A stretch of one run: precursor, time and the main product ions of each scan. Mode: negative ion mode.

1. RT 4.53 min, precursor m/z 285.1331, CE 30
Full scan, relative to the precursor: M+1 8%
strong (>30%): 96.0447 61.9900
medium (5-30%): 189.1038 61.9960 59.0202 59.0127

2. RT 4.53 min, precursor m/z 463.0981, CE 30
strong (>30%): 302.0589

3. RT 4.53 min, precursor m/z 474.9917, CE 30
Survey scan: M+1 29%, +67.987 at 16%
strong (>30%): 332.9852 317.0164

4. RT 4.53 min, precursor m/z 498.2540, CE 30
strong (>30%): 454.2284
medium (5-30%): 264.0425

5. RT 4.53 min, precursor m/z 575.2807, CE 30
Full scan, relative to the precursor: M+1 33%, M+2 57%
strong (>30%): 545.2794

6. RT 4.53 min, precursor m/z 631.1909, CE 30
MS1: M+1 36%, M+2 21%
strong (>30%): 337.1058 310.1003 249.0577 128.0363
medium (5-30%): 171.0776 145.9881

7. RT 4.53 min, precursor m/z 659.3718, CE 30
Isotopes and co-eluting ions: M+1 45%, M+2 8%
strong (>30%): 596.3740 61.9889

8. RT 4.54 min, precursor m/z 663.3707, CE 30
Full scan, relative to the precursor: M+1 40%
strong (>30%): 663.3648 619.3442

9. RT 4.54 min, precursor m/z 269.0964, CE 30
strong (>30%): 59.0159

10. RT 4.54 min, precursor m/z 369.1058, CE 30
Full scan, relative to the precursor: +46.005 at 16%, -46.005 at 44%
strong (>30%): 342.0871 171.0095 171.0036 153.0052 78.9590
medium (5-30%): 292.0486

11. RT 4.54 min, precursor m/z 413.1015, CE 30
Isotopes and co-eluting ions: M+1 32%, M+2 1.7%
strong (>30%): 61.9878

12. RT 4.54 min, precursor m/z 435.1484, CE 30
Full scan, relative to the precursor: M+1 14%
strong (>30%): 391.1233 361.1231
medium (5-30%): 361.1030 317.1293 258.9797 155.0437

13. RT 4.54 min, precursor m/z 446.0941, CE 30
strong (>30%): 446.1042 446.0840

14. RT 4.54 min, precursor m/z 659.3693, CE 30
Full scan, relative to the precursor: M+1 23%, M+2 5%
strong (>30%): 596.3819
medium (5-30%): 130.0846 61.9855

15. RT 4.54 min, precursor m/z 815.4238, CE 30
strong (>30%): 815.4260 559.1823
medium (5-30%): 577.1970 397.1319
weak (<5%): 653.3708 557.3989 397.1198

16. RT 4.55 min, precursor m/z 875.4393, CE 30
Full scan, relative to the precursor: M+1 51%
strong (>30%): 815.4257
medium (5-30%): 559.1987 559.1816

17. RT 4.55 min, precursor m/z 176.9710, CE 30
strong (>30%): 75.0101 73.0312 59.0144
medium (5-30%): 114.9719

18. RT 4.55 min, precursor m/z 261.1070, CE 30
strong (>30%): 157.0157 117.0013 113.0694 87.0626 74.0241 59.0155

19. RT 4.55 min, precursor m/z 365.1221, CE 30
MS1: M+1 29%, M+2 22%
strong (>30%): 292.0917 201.0251 141.0025
medium (5-30%): 126.0156 59.0148

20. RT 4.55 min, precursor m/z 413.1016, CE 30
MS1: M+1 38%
strong (>30%): 61.9905
medium (5-30%): 59.0229 59.0126

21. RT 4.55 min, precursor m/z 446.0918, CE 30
strong (>30%): 446.0901 288.0657
medium (5-30%): 96.9593

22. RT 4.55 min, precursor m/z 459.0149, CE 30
strong (>30%): 415.2417 415.2274 372.9681 354.9429 317.0118 316.9956 301.0234 298.9875 159.0139 144.0759
medium (5-30%): 59.0143

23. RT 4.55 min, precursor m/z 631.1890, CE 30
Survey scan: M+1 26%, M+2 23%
strong (>30%): 337.0901 249.0510 212.0636 171.0765 128.0325 127.0843
medium (5-30%): 128.0416

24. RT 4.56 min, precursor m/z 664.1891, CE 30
strong (>30%): 620.3145 61.9895

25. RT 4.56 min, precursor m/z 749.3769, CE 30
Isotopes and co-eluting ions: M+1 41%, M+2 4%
strong (>30%): 705.3851

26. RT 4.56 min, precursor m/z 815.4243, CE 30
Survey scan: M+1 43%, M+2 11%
strong (>30%): 815.4261
medium (5-30%): 577.1940 559.1855
weak (<5%): 653.3940 653.3663 415.1345 397.1337

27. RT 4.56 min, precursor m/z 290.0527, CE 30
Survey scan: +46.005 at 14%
strong (>30%): 59.0143 46.9950

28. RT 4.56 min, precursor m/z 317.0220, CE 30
strong (>30%): 298.9949 217.0021 174.9906 159.0158 59.0141
medium (5-30%): 272.9629 214.9840 175.0225 158.9586 141.0046 115.0304

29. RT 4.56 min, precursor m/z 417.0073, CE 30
strong (>30%): 356.9910 356.9738 256.9974 59.0181
medium (5-30%): 201.0282

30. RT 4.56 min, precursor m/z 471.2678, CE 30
strong (>30%): 210.0661

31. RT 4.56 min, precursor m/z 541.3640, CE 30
strong (>30%): 541.3714
medium (5-30%): 379.8782

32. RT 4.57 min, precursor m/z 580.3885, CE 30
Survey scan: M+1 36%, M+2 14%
strong (>30%): 580.3805 553.3825
medium (5-30%): 173.1044

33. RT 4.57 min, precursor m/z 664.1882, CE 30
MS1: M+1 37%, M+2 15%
strong (>30%): 61.9897

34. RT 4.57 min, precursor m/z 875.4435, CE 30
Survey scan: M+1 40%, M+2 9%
strong (>30%): 815.4243
medium (5-30%): 559.1859

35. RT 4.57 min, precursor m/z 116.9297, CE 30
strong (>30%): 99.9277

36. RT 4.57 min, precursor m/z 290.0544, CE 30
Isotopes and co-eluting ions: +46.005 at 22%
strong (>30%): 226.0386 148.0478

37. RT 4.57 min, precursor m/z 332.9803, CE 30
strong (>30%): 272.9608 254.9457 217.0012 174.9900
medium (5-30%): 296.9698 230.9548 156.9831 132.9864 131.0010 59.0140

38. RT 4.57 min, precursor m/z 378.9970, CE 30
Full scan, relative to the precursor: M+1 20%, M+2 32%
strong (>30%): 318.9901 258.9599
medium (5-30%): 300.9624 220.9965

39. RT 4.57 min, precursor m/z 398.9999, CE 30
strong (>30%): 316.9990 272.9606 256.9850 216.9989 103.0505 89.0252
medium (5-30%): 217.0123

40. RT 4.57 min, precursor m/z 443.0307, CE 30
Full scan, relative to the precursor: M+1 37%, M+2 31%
strong (>30%): 356.9751 301.0221 217.0056 159.0113

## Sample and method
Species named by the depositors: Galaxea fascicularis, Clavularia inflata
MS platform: ABI Sciex 6600 TripleTOF
Preparation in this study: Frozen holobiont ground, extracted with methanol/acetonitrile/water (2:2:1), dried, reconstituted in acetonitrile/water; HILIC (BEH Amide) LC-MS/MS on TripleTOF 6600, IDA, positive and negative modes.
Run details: time: 72 h; material: whole coral holobiont; method: HILIC, negative mode; treatment: heat stress (33 °C)
Data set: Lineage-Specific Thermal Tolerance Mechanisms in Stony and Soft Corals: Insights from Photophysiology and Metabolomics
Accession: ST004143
